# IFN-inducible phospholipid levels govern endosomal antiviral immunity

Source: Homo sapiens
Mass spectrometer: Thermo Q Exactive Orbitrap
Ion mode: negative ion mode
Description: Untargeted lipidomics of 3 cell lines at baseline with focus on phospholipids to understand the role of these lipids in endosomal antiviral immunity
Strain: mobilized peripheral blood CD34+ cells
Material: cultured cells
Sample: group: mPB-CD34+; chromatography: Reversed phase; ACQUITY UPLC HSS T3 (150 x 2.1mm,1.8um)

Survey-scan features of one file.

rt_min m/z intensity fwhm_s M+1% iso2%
15.42 219.951 8.3e3 6 - -
15.42 300.839 8.1e3 6 - -
15.42 220.900 8.0e3 16 - -
15.42 333.858 6.9e3 10 - -
15.42 1365.979 6.9e3 26 - -
15.42 202.945 4.5e3 15 - -
15.42 152.035 4.5e3 9 - -
15.42 302.918 4.4e3 31 - -
15.42 358.861 4.4e3 17 - -
15.44 262.820 3.6e4 10 - -
15.44 426.024 3.4e4 11 - -
15.44 214.847 3.4e4 15 - -
15.44 211.851 3.2e4 16 - -
15.44 191.884 2.8e4 18 - -
15.44 184.859 2.7e4 15 - -
15.44 181.857 2.5e4 17 - -
15.44 196.895 2.3e4 14 - -
15.44 273.861 2.2e4 8 - -
15.44 233.895 2.2e4 11 - -
15.44 259.820 2.2e4 11 - -
15.44 188.884 1.8e4 19 - -
15.44 190.883 1.6e4 18 - -
15.44 244.824 1.6e4 12 - -
15.44 212.846 1.4e4 14 - -
15.44 244.863 1.4e4 13 - -
15.44 213.847 1.3e4 14 - -
15.44 264.822 1.3e4 10 - -
15.44 216.849 1.3e4 17 - -
15.44 232.894 1.2e4 13 - -
15.44 242.861 1.2e4 15 - -
15.44 175.889 1.1e4 20 - -
15.44 258.819 1.1e4 11 - -
15.44 334.856 8.6e3 13 - -
15.44 209.881 7.8e3 10 - -
15.44 233.870 7.4e3 8 - -
15.44 402.998 7.4e3 11 - -
15.44 203.878 6.7e3 12 - -
15.44 337.798 5.9e3 7 - -
15.44 150.889 5.0e3 30 - -
15.44 218.899 4.1e3 8 - -
15.44 426.860 3.9e3 16 - -
15.47 236.894 3.7e4 11 - -
15.47 505.991 3.1e4 11 16 -
15.47 364.962 3.1e4 50 - -
15.47 248.974 2.8e4 20 - -
15.47 219.879 2.5e4 13 - -
15.47 230.896 2.1e4 10 - -
15.47 189.889 1.8e4 13 - -
15.47 192.890 1.8e4 15 - -
15.47 186.888 1.7e4 14 - -
15.47 350.947 1.5e4 17 - -
15.47 446.966 1.4e4 35 - -
15.47 211.847 1.2e4 12 - -
15.47 205.878 1.2e4 13 - -
15.47 184.986 8.5e3 16 - -
15.47 482.963 8.5e3 13 - -
15.47 246.961 7.5e3 22 - -
15.47 385.949 7.1e3 15 - -
15.47 299.260 6.6e3 17 - -
15.47 308.910 6.2e3 7 - -
15.47 242.185 5.8e3 25 - -
15.47 278.933 5.3e3 20 - -
15.47 254.928 5.0e3 8 - -
15.47 330.858 4.9e3 14 - -
15.47 192.879 4.1e3 15 - -
15.47 227.208 3.9e3 19 - -
15.47 462.940 3.9e3 43 - -
15.49 222.879 3.7e4 13 - -
15.49 187.889 3.2e4 13 - -
15.49 184.890 3.1e4 13 - -
15.49 188.888 2.7e4 13 - -
15.49 155.887 2.5e4 14 - -
15.49 268.943 2.4e4 21 - -
15.49 216.880 2.2e4 13 - -
15.49 157.885 1.9e4 11 - -
15.49 224.881 1.4e4 14 - -
15.49 235.895 1.4e4 11 - -
15.49 218.878 1.4e4 13 - -
15.49 380.936 1.0e4 17 - -
15.49 193.880 1.0e4 9 - -
15.49 611.147 1.0e4 16 - -
15.49 195.880 7.1e3 8 - -
15.49 440.874 6.9e3 14 - -
15.49 232.966 6.2e3 37 - -
15.49 198.881 5.7e3 10 - -
15.49 366.921 4.0e3 9 - -
15.49 341.902 4.0e3 9 - -
15.51 220.878 2.7e4 13 - -
15.51 298.933 2.0e4 24 - -
15.51 221.025 2.0e4 13 - -
15.51 347.041 1.6e4 19 - -
15.51 174.947 1.6e4 13 - -
15.51 221.879 1.5e4 14 - -
15.51 360.972 1.4e4 14 - -
15.51 358.871 1.4e4 15 - -
15.51 200.955 1.3e4 22 - -
15.51 166.975 1.1e4 12 - -
15.51 346.057 7.7e3 19 - -
15.51 163.890 7.2e3 11 - -
15.51 388.951 6.9e3 16 - -
15.51 410.885 5.7e3 20 - -
15.51 344.902 5.3e3 12 - -
15.51 345.017 5.0e3 47 - -
15.54 216.929 2.2e4 22 - -
15.54 342.897 1.7e4 44 - -
15.54 260.977 1.6e4 39 - -
15.54 336.889 1.3e4 30 - -
15.54 386.948 1.2e4 28 - -
15.54 179.014 1.2e4 9 - -
15.54 198.918 1.0e4 22 - -
15.54 286.935 1.0e4 10 - -
15.54 176.936 9.4e3 15 - -
15.54 384.948 8.9e3 23 - -
15.54 207.009 8.4e3 11 - -
15.54 284.917 6.4e3 18 - -
15.54 352.958 5.5e3 9 - -
15.54 232.062 5.2e3 26 - -
15.54 250.146 4.7e3 53 - -
15.54 295.266 4.2e3 8 - -
15.55 260.893 2.3e4 26 - -
15.55 191.020 1.0e4 14 - -
15.55 383.949 9.2e3 15 - -
15.55 506.904 8.7e3 16 - -
15.55 462.857 7.9e3 7 - -
15.55 320.915 7.6e3 36 - -
15.55 456.849 7.3e3 11 - -
15.55 478.830 6.5e3 15 - -
15.55 484.838 5.9e3 12 - -
15.55 293.250 4.9e3 11 - -
15.55 288.888 4.7e3 11 - -
15.55 340.859 4.6e3 23 - -
15.55 255.161 4.2e3 12 - -
15.56 424.901 1.2e4 19 - -
15.56 194.947 9.6e3 19 - -
15.56 380.853 7.7e3 14 - -
15.56 402.918 4.7e3 37 - -
15.56 588.907 4.1e3 22 - -
15.58 318.878 7.9e3 16 - -
15.58 522.878 3.9e3 7 - -
15.59 432.950 6.9e3 18 - -
15.59 328.881 5.4e3 21 - -
15.59 302.904 5.4e3 20 - -
15.59 309.912 3.9e3 5 - -
15.60 167.020 6.0e3 19 - -
15.61 304.941 6.9e3 24 - -
15.61 255.220 4.7e3 9 - -
15.61 194.989 4.6e3 18 - -
15.63 227.042 1.2e4 21 - -
15.63 150.067 1.1e4 11 - -
15.65 311.170 1.7e4 5 - -
15.65 255.248 4.1e3 10 - -
15.68 150.067 1.3e4 3 - -
15.68 484.922 4.6e3 9 - -
15.68 345.871 4.3e3 38 - -
15.68 1380.994 3.9e3 9 - -
15.70 256.201 4.3e3 8 - -
15.70 171.958 4.2e3 11 - -
15.71 331.001 4.3e3 22 - -
15.71 251.115 4.2e3 8 - -
15.71 225.125 3.8e3 10 - -
15.72 416.024 4.6e3 12 - -
15.73 270.089 4.6e3 31 - -
15.74 286.975 7.5e3 60 - -
15.76 1281.003 3.8e3 7 - -
15.77 367.937 5.4e3 50 - -
15.77 1465.971 4.7e3 41 - -
15.78 311.170 1.2e4 4 - -
15.78 212.104 4.1e3 23 - -
15.79 150.067 1.7e4 6 - -
15.79 328.986 9.8e3 60 - -
15.80 265.218 4.4e3 28 - -
15.80 197.082 4.1e3 11 - -
15.81 255.220 5.3e3 9 - -
15.84 258.914 1.0e4 33 - -
15.85 157.061 4.8e3 39 - -
15.85 196.109 3.9e3 5 - -
15.85 224.141 3.8e3 4 - -
15.86 240.866 3.8e3 13 - -
15.87 256.201 4.2e3 41 - -
15.87 455.015 3.8e3 12 - -
15.88 285.934 8.8e3 47 - -
15.88 339.328 4.3e3 26 - -
15.90 150.067 2.2e4 11 - -
15.90 228.161 3.9e3 8 - -
15.91 255.248 4.4e3 8 - -
15.94 338.837 3.8e3 17 - -
15.94 255.220 4.8e3 5 - -
15.95 210.067 4.8e3 50 - -
15.96 200.137 3.8e3 27 - -
15.98 287.046 1.2e4 46 - -
15.98 205.007 3.8e3 16 - -
15.99 340.918 6.1e3 18 - -
15.99 231.125 4.5e3 17 - -
16.01 174.992 3.8e3 8 - -
16.02 432.950 4.5e3 8 - -
16.04 228.161 4.1e3 37 - -
16.07 331.001 4.9e3 25 - -
16.07 251.115 4.3e3 26 - -
16.08 270.088 6.2e3 2 - -
16.08 310.936 4.0e3 36 - -
16.10 422.921 4.1e3 18 - -
16.10 305.879 3.8e3 10 - -
16.11 255.247 4.9e3 8 - -
16.11 168.078 3.9e3 6 - -
16.14 158.893 1.7e4 5 - -
16.16 181.947 1.2e4 62 - -
16.17 249.150 4.1e3 33 - -
16.18 311.171 4.0e3 6 - -
16.20 192.078 3.9e3 18 - -
16.29 150.067 2.1e4 20 - -
16.29 164.083 1.8e4 58 - -
16.29 157.061 4.6e3 13 - -
16.29 152.071 4.4e3 58 - -
16.29 248.141 4.0e3 50 - -
16.29 220.110 3.9e3 9 - -
16.30 222.125 4.8e3 38 - -
16.30 270.089 4.6e3 26 - -
16.31 215.094 4.1e3 25 - -
16.31 237.187 4.2e3 34 - -
16.33 197.130 4.9e3 20 - -
16.33 189.078 4.7e3 36 - -
16.34 1281.002 3.8e3 15 - -
16.35 1380.997 5.4e3 14 - -
16.40 158.893 1.4e4 8 - -
16.42 232.062 3.8e3 9 - -
16.44 221.082 4.3e3 18 - -
16.48 150.067 2.1e4 14 - -
16.48 220.110 4.5e3 14 - -
16.51 251.115 4.5e3 19 - -
16.54 183.066 4.2e3 9 - -
16.55 272.862 3.9e3 11 - -
16.55 163.062 4.0e3 47 - -
16.57 170.118 3.9e3 21 - -
16.59 255.220 4.9e3 13 - -
16.60 176.936 4.9e3 11 - -
16.60 269.177 4.4e3 25 - -
16.61 285.208 3.9e3 36 - -
16.62 206.094 5.0e3 26 - -
16.62 391.290 4.2e3 4 - -
16.63 160.976 4.4e3 17 - -
16.64 228.161 4.0e3 7 - -
16.65 198.114 4.2e3 18 - -
16.66 256.201 4.3e3 17 - -
16.66 209.094 4.1e3 29 - -
16.66 257.152 3.9e3 20 - -
16.67 150.067 1.8e4 5 - -
16.67 242.185 4.6e3 38 - -
16.68 1380.995 3.8e3 7 - -
16.70 418.883 4.2e3 29 - -
16.70 257.213 3.9e3 25 - -
16.74 160.935 1.5e4 43 - -
16.75 224.141 3.8e3 34 - -
16.77 384.178 4.0e3 17 - -
16.78 150.067 1.9e4 7 - -
16.81 160.976 5.2e3 7 - -
16.84 169.050 3.9e3 35 - -
16.90 240.909 4.1e3 6 - -
